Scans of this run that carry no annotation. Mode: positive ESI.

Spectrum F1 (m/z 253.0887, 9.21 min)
Mz: [195.036, 116.968, 59.063, 253.088, 134.979, 114.953, 152.989, 88.937]
h: [100, 66, 41, 13, 5, 3, 2, 2]

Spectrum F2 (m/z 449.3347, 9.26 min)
Mz: [449.332, 59.063, 253.095, 134.978, 255.094, 196.034, 195.036, 254.097, 197.044, 391.218, 116.968, 254.087]
h: [100, 72, 28, 20, 17, 15, 14, 13, 12, 10, 9, 8]

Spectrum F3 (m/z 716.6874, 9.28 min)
Mz: [716.686, 59.064]
h: [100, 60]

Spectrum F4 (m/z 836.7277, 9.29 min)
Mz: [836.721, 563.462, 537.450, 549.485, 565.482, 591.495, 819.699, 523.469, 577.514, 517.422, 515.404, 625.514, 184.072, 551.499, 777.586, 597.477, 491.408, 819.646, 539.416, 573.487, 565.429, 599.498, 253.219, 521.466, 776.553, 621.492, 337.280, 279.225]
h: [100, 27, 25, 20, 17, 16, 9, 8, 5, 3, 2, 2, 2, 2, 2, 2, 2, 1, 1, 1, 1, 1, 1, 1, 1, 1, 1, 1]

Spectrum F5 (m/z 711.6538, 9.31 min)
Mz: [550.488, 438.364, 59.063, 437.362, 578.516, 440.378, 412.349, 549.486, 439.375, 411.347, 635.593, 466.400, 465.394, 606.550, 709.332, 341.304, 524.468, 369.334, 694.631, 693.665, 410.332, 409.325, 577.527, 265.253, 577.506, 694.595]
h: [100, 60, 58, 35, 33, 32, 26, 26, 24, 22, 16, 11, 7, 5, 4, 4, 4, 4, 4, 3, 3, 3, 3, 3, 2, 2]

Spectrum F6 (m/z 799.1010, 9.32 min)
Mz: [411.045, 217.018, 605.073, 799.099, 587.061, 393.034, 780.719]
h: [100, 55, 33, 18, 5, 3, 2]

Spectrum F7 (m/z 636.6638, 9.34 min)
Mz: [618.651, 268.299, 368.386, 286.310, 282.314]
h: [100, 72, 28, 15, 2]

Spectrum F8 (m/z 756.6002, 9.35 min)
Mz: [756.600, 696.581, 337.242, 355.251, 397.280, 636.539, 360.344, 416.315, 184.074, 714.599, 697.579, 397.300, 100.113, 338.248]
h: [100, 32, 19, 4, 2, 1, 1, 1, 1, 1, 1, 1, 1, 1]

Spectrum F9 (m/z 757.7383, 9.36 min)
Mz: [757.738, 675.588, 100.113, 697.586, 337.241, 338.242, 397.297, 184.076, 696.580, 83.088, 715.592, 417.311, 416.309, 716.466, 398.284, 637.540]
h: [100, 35, 26, 24, 9, 8, 3, 2, 2, 2, 2, 1, 1, 1, 1, 1]

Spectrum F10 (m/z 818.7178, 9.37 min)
Mz: [818.715, 758.603, 760.586, 100.112, 759.569, 184.073, 756.605, 698.577, 675.570, 633.576, 777.594, 338.246, 601.522, 756.554, 698.604, 696.591, 758.529, 757.626, 680.605, 801.764, 587.496, 801.652, 801.716, 195.034, 696.563, 800.759, 783.702, 337.233]
h: [100, 23, 16, 13, 7, 5, 3, 3, 3, 2, 2, 2, 2, 2, 2, 2, 2, 2, 2, 2, 2, 2, 2, 2, 1, 1, 1, 1]

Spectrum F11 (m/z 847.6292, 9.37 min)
Mz: [195.036, 847.619, 680.619, 789.613, 662.616, 59.063, 431.382, 116.968, 789.675, 680.649, 184.072, 576.506, 765.607, 430.387, 680.586, 830.663]
h: [100, 31, 9, 8, 6, 4, 4, 4, 3, 3, 3, 3, 3, 3, 2, 2]

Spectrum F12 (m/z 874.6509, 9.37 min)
Mz: [680.614, 874.643, 217.018, 601.513, 577.510, 857.734]
h: [100, 84, 46, 3, 2, 2]

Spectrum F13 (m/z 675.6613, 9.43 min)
Mz: [640.624, 360.351, 675.661]
h: [100, 17, 7]

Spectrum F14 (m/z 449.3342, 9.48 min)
Mz: [59.063, 449.331, 195.038, 116.968, 196.037, 432.335, 58.888, 255.109, 203.055, 368.328]
h: [100, 85, 6, 6, 5, 5, 4, 3, 2, 2]

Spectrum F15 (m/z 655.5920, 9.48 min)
Mz: [59.063, 637.612, 237.084, 370.356, 195.028, 369.346, 620.578, 638.547]
h: [100, 23, 18, 16, 8, 7, 6, 3]

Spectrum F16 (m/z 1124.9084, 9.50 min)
Mz: [1124.899, 705.525, 930.790, 543.370, 423.272, 253.094, 1107.887, 525.368, 265.252, 687.529, 387.265, 1064.613, 938.895, 929.814, 403.354, 896.743, 195.036, 245.221, 405.274, 321.282, 1089.864, 1064.522, 425.305, 930.859]
h: [100, 25, 18, 5, 3, 3, 2, 2, 2, 1, 1, 1, 1, 1, 1, 1, 1, 1, 1, 1, 1, 1, 1, 1]

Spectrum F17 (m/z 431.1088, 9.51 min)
Mz: [237.083, 195.036, 116.968, 431.107, 134.974]
h: [100, 67, 16, 10, 2]

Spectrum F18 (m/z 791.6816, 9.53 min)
Mz: [791.681, 59.063, 718.595, 648.556, 184.073, 493.406, 606.560, 575.500, 195.039, 492.397, 604.521, 97.077, 630.546, 490.381, 577.506, 576.509, 733.563, 579.505, 578.507, 774.648, 773.517, 731.534, 629.537, 580.527, 550.471, 522.446, 496.420, 773.554]
h: [100, 7, 5, 4, 3, 3, 3, 3, 2, 2, 2, 2, 1, 1, 1, 1, 1, 1, 1, 1, 1, 1, 1, 1, 1, 1, 1, 1]

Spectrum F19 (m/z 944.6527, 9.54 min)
Mz: [569.331, 359.312, 553.295, 483.385, 799.674, 944.655, 569.351, 909.771, 884.501, 599.510, 359.324, 625.450, 927.654, 341.311, 629.558, 597.438, 743.612, 471.221, 597.462, 891.758, 781.642, 780.561, 491.359, 927.695, 647.552, 483.362, 471.202, 927.620]
h: [100, 56, 38, 30, 28, 26, 24, 24, 24, 22, 22, 21, 20, 19, 18, 17, 16, 16, 15, 12, 11, 11, 11, 9, 8, 7, 7, 6]

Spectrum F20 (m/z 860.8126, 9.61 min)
Mz: [601.516, 860.807, 573.483, 843.702, 549.480, 551.490, 575.499, 548.469, 550.482, 577.516, 563.465, 802.749, 576.503, 59.063, 561.442, 603.535, 547.468, 624.629, 843.652, 313.277]
h: [100, 96, 20, 14, 10, 8, 5, 5, 5, 5, 5, 4, 4, 3, 3, 3, 3, 3, 3, 2]

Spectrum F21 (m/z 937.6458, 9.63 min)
Mz: [743.613, 937.634, 217.018, 575.503, 600.494, 920.735, 624.520, 623.519, 877.582, 576.525]
h: [100, 47, 11, 5, 4, 4, 3, 3, 3, 3]

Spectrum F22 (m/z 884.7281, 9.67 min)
Mz: [884.732, 575.499, 573.482, 867.703, 577.516, 849.694, 601.515, 599.500, 549.480, 611.459, 587.465, 571.466, 313.275, 589.476]
h: [100, 63, 32, 18, 8, 4, 4, 3, 3, 3, 2, 2, 2, 2]

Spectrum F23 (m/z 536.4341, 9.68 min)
Mz: [536.433, 444.368, 503.105, 281.054, 195.119, 209.123, 145.103, 135.122, 185.135, 467.363, 235.162, 183.118, 159.113, 281.043, 119.083, 133.097, 361.289, 169.098, 157.101, 269.235, 333.255, 171.113, 147.066, 187.144, 95.089, 81.077, 277.185, 143.082]
h: [100, 23, 15, 14, 8, 8, 7, 7, 6, 6, 6, 5, 5, 4, 4, 4, 4, 4, 4, 4, 4, 4, 4, 4, 4, 4, 3, 3]

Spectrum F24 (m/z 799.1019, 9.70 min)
Mz: [411.044, 217.018, 605.070, 799.096, 587.057, 795.645, 393.036]
h: [100, 53, 28, 8, 5, 3, 2]

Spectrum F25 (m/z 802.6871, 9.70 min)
Mz: [802.683, 784.747, 601.514, 264.268, 502.497, 505.422, 503.407, 575.505, 573.483, 522.523, 547.471, 184.073, 785.669, 529.414, 535.470, 800.109, 545.462, 589.507, 481.424, 530.535, 520.515, 236.238, 540.526, 262.254, 507.446, 509.455, 528.508, 591.526]
h: [100, 61, 24, 10, 10, 9, 7, 5, 5, 5, 4, 3, 3, 3, 2, 2, 2, 2, 2, 2, 2, 2, 2, 2, 1, 1, 1, 1]

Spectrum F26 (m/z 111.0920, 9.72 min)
Mz: [111.094, 96.070, 81.046, 95.062, 56.052, 83.063, 54.041, 68.051, 69.059, 90.913, 55.045]
h: [100, 35, 13, 8, 8, 5, 2, 2, 1, 1, 1]

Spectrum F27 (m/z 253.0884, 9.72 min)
Mz: [195.036, 116.969, 59.064, 253.088, 134.979, 152.988, 88.937, 114.953]
h: [100, 69, 44, 14, 6, 3, 3, 2]

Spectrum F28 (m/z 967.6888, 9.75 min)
Mz: [195.035, 967.682, 648.502, 950.729, 621.495, 645.477, 646.472, 622.487, 821.645, 847.704, 822.656, 622.461, 359.261, 773.599, 116.967, 647.502, 338.273, 622.518, 672.493, 909.714, 337.267, 385.280, 430.369, 846.651, 773.627, 670.495, 291.211, 964.640]
h: [100, 65, 28, 25, 18, 17, 15, 15, 11, 6, 6, 6, 6, 6, 5, 5, 5, 5, 4, 4, 4, 4, 4, 3, 3, 3, 2, 2]

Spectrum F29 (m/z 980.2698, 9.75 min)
Mz: [980.270, 429.088, 503.104, 281.052, 355.073, 786.588, 898.701, 221.083, 341.010, 963.256, 207.032, 369.129, 821.638, 225.046, 299.062, 147.066, 295.100, 489.057, 415.038, 341.033, 59.064, 415.022]
h: [100, 15, 13, 8, 7, 4, 4, 4, 3, 2, 2, 2, 2, 2, 1, 1, 1, 1, 1, 1, 1, 1]

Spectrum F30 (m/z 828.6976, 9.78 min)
Mz: [828.698, 810.763, 573.476, 561.487, 811.679, 530.525, 264.267, 599.501, 531.432, 507.437, 519.438, 571.471, 521.462, 601.514, 569.455, 575.505, 557.453, 533.452, 545.443, 236.236, 509.452, 535.469, 559.472, 543.435, 522.513, 583.472, 597.485, 184.077]
h: [100, 28, 10, 6, 6, 5, 5, 5, 4, 4, 3, 3, 3, 3, 3, 3, 2, 2, 2, 2, 2, 2, 2, 2, 1, 1, 1, 1]

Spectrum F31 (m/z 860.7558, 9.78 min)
Mz: [549.485, 551.499, 843.698, 577.512, 575.500, 587.460, 313.273, 573.484, 547.472]
h: [100, 38, 25, 16, 7, 5, 4, 2, 2]

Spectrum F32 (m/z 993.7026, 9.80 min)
Mz: [195.035, 993.712, 648.500, 625.503, 847.650, 647.508, 116.968, 848.676, 821.671, 976.759, 648.530, 672.521, 647.475, 671.514]
h: [100, 95, 7, 7, 6, 5, 5, 5, 5, 4, 3, 3, 2, 2]

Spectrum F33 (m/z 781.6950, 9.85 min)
Mz: [781.696, 59.064, 598.482, 722.476, 580.526, 779.189, 746.617, 764.638, 482.414, 508.433, 481.411, 510.439, 722.514]
h: [100, 12, 2, 1, 1, 1, 1, 1, 1, 1, 1, 1, 1]

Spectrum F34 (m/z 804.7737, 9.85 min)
Mz: [804.768, 507.440, 522.522, 505.423, 603.530, 533.453, 547.472, 575.502, 545.454, 559.470, 519.439, 561.486, 509.455, 786.765, 787.679, 587.496, 531.436, 589.520, 573.480, 540.526, 601.519, 521.453, 548.534, 535.468, 284.294, 549.490, 337.280, 517.426]
h: [100, 84, 50, 48, 40, 39, 38, 38, 33, 31, 28, 28, 27, 23, 20, 20, 17, 15, 13, 13, 10, 9, 6, 6, 5, 5, 5, 5]

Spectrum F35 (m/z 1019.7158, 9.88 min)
Mz: [1019.721, 195.036, 116.969, 899.696, 825.682, 874.681, 797.669, 873.674]
h: [100, 98, 7, 5, 5, 5, 2, 2]

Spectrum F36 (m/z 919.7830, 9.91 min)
Mz: [574.486, 902.723, 598.487, 573.483, 622.485, 600.501, 597.483, 624.501, 648.499, 599.499, 621.483, 623.496, 337.270, 647.498, 311.248, 620.528, 626.518, 916.795, 572.470, 338.277, 884.712, 620.470, 269.225, 203.179, 287.236, 625.515, 571.467, 312.249]
h: [100, 93, 93, 63, 63, 62, 51, 44, 34, 34, 29, 21, 15, 14, 11, 11, 11, 9, 9, 8, 8, 7, 6, 6, 6, 5, 5, 5]

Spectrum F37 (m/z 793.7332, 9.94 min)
Mz: [520.441, 496.441, 576.503, 548.472, 522.456, 495.438, 519.437, 494.425, 578.518, 547.468, 575.500, 550.486, 521.453, 493.421, 577.513, 549.483, 604.533, 776.680, 524.472, 603.531, 263.236, 313.273, 791.151, 523.469, 492.409, 339.287, 264.240]
h: [100, 93, 92, 91, 63, 56, 55, 54, 46, 40, 36, 34, 33, 31, 19, 15, 13, 9, 6, 4, 3, 3, 3, 3, 2, 2, 2]

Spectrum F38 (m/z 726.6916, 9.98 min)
Mz: [691.655, 726.691, 425.396, 341.304, 709.663]
h: [100, 11, 11, 10, 2]

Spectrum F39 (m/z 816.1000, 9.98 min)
Mz: [184.073, 758.562, 577.521, 691.686, 691.640, 575.487, 516.518, 798.760, 516.495, 797.686, 549.483, 549.513, 519.446, 518.531, 573.504, 545.442, 521.450, 799.676, 518.509, 250.269, 425.389, 233.193, 543.434, 551.510, 543.452, 495.425, 798.790, 185.075]
h: [100, 41, 39, 36, 28, 22, 21, 19, 17, 16, 16, 14, 13, 13, 9, 9, 9, 8, 7, 6, 6, 6, 5, 5, 5, 4, 3, 3]

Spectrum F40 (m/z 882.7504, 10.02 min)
Mz: [882.741, 865.708, 587.500, 585.483, 597.482, 197.081, 599.497, 198.085, 561.486, 573.482, 864.803, 847.695, 589.517, 583.467, 601.516, 575.498, 611.497, 623.495, 337.274, 571.461, 535.471, 261.222, 199.086, 149.133, 853.721, 595.464, 163.148, 243.210]
h: [100, 23, 15, 14, 13, 11, 6, 5, 5, 4, 3, 3, 2, 2, 2, 2, 2, 2, 2, 1, 1, 1, 1, 1, 1, 1, 1, 1]

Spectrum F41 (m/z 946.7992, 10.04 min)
Mz: [649.514, 929.749, 599.498, 651.529, 597.479, 647.498, 625.509, 624.502, 601.509, 313.251, 337.272, 600.504, 623.496, 627.524, 626.519, 911.726, 263.237, 648.507, 295.243]
h: [100, 68, 63, 22, 16, 11, 10, 8, 7, 7, 6, 5, 5, 4, 3, 3, 3, 3, 2]

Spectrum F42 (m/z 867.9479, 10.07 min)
Mz: [579.524, 594.505, 580.528, 563.794, 523.484, 601.488, 547.476, 580.554, 578.531, 597.504, 233.184, 564.807, 547.446, 535.466, 509.445, 577.508, 552.497, 533.454, 850.763, 595.451, 595.482, 184.080, 810.599, 317.201, 265.255, 593.540, 564.781, 533.487]
h: [100, 89, 71, 60, 60, 58, 49, 44, 38, 32, 32, 31, 28, 27, 27, 25, 25, 24, 23, 19, 19, 18, 15, 14, 13, 13, 12, 12]

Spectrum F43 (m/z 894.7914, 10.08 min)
Mz: [549.485, 575.500, 573.485, 877.721, 621.484, 597.485, 623.500, 599.499, 595.470, 649.513, 547.465, 313.273, 311.243, 285.221, 337.273, 891.874, 287.238, 859.706, 201.164, 267.210, 601.512, 269.227, 203.180, 293.226, 339.287, 625.515, 335.259, 571.469]
h: [100, 91, 67, 54, 53, 35, 29, 24, 15, 13, 12, 12, 11, 8, 7, 5, 5, 5, 5, 5, 5, 5, 4, 4, 3, 2, 2, 2]

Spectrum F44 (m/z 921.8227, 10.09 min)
Mz: [600.504, 904.742, 624.504, 599.500, 602.520, 576.504, 626.518, 622.490, 601.514, 575.501, 623.500, 574.488, 648.502, 625.515, 573.486, 621.482, 650.519, 337.274, 647.498, 339.289, 886.732, 287.237, 918.804, 338.277, 203.180, 598.489, 649.519, 269.226]
h: [100, 87, 57, 54, 52, 43, 31, 30, 29, 28, 27, 24, 21, 15, 15, 13, 12, 10, 8, 8, 7, 6, 6, 6, 6, 5, 5, 5]

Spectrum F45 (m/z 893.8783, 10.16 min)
Mz: [578.515, 579.519, 577.508, 580.527, 576.502, 605.534, 828.659, 606.539, 876.769, 604.531, 876.709, 846.660, 858.714, 825.681, 576.388, 620.517, 548.467, 577.538, 323.095, 601.509, 594.508, 592.497, 834.748, 822.722, 619.506, 858.673, 575.507, 828.693]
h: [100, 81, 56, 49, 42, 40, 31, 28, 25, 22, 21, 21, 20, 17, 17, 15, 11, 10, 10, 10, 9, 9, 8, 8, 8, 7, 7, 7]

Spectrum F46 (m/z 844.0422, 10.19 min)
Mz: [547.469, 825.699, 577.511, 523.473, 571.471, 827.708, 549.488, 599.508, 573.487, 551.508, 545.457, 546.454, 599.487, 575.491, 598.487, 601.483, 573.460, 826.677, 545.428, 184.072, 825.647, 577.485, 287.236, 576.497, 575.515, 573.516, 569.448, 313.300]
h: [100, 97, 79, 71, 69, 42, 41, 38, 32, 32, 31, 29, 28, 28, 26, 23, 20, 15, 14, 13, 10, 10, 10, 8, 8, 8, 8, 8]

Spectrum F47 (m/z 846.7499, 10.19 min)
Mz: [549.482, 573.481, 575.496, 601.512, 547.466, 846.744, 829.720, 263.237, 811.712, 844.030, 603.528, 577.512, 313.273, 237.221, 245.226, 551.021, 239.237, 311.258, 265.252, 337.273, 319.263, 339.289, 571.646, 551.507, 285.242, 135.118, 211.206]
h: [100, 99, 99, 80, 80, 55, 50, 14, 10, 9, 8, 8, 6, 6, 4, 4, 4, 4, 3, 3, 3, 3, 3, 2, 2, 2, 2]

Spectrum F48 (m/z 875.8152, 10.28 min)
Mz: [577.505, 578.509, 576.500, 601.505, 602.509, 858.745, 575.492, 600.502, 603.519, 579.520, 604.523, 574.486, 580.523, 840.732, 599.497, 872.957, 263.234, 573.479, 264.239, 857.742, 265.245]
h: [100, 85, 76, 71, 70, 68, 39, 35, 18, 17, 16, 15, 13, 8, 6, 4, 4, 3, 3, 3, 2]

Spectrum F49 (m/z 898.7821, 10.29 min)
Mz: [601.511, 881.747, 599.495, 898.773, 603.525, 863.740, 575.498, 625.513, 263.236, 339.287, 895.888, 627.528, 337.272, 261.220, 265.251, 603.121, 245.225, 525.461, 573.482, 319.261, 617.509, 597.576]
h: [100, 80, 79, 60, 35, 14, 14, 12, 9, 7, 6, 6, 6, 5, 5, 4, 3, 3, 3, 2, 2, 2]

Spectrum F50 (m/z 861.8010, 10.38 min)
Mz: [564.504, 588.503, 562.488, 602.518, 576.503, 563.501, 561.484, 587.500, 575.499, 601.514, 844.742, 590.517, 574.485, 589.514, 604.534, 578.518, 573.483, 566.519, 826.730, 858.996, 843.825, 603.533, 263.236, 577.516, 565.519]
h: [100, 65, 64, 62, 59, 54, 35, 30, 29, 26, 23, 20, 12, 10, 8, 6, 5, 4, 4, 4, 3, 3, 3, 3, 2]

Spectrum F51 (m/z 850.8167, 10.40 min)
Mz: [577.506, 576.503, 551.492, 550.488, 579.522, 578.519, 552.503, 553.507, 575.501, 549.484, 605.538, 604.536, 833.745, 848.038, 603.530, 239.236, 313.273, 265.251]
h: [100, 90, 78, 73, 54, 48, 44, 44, 37, 29, 22, 15, 10, 5, 4, 2, 2, 2]

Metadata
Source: Homo sapiens
Clinical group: bipolar disorder (type I)
Material: fasted plasma
Method: positive mode QTOF
Study: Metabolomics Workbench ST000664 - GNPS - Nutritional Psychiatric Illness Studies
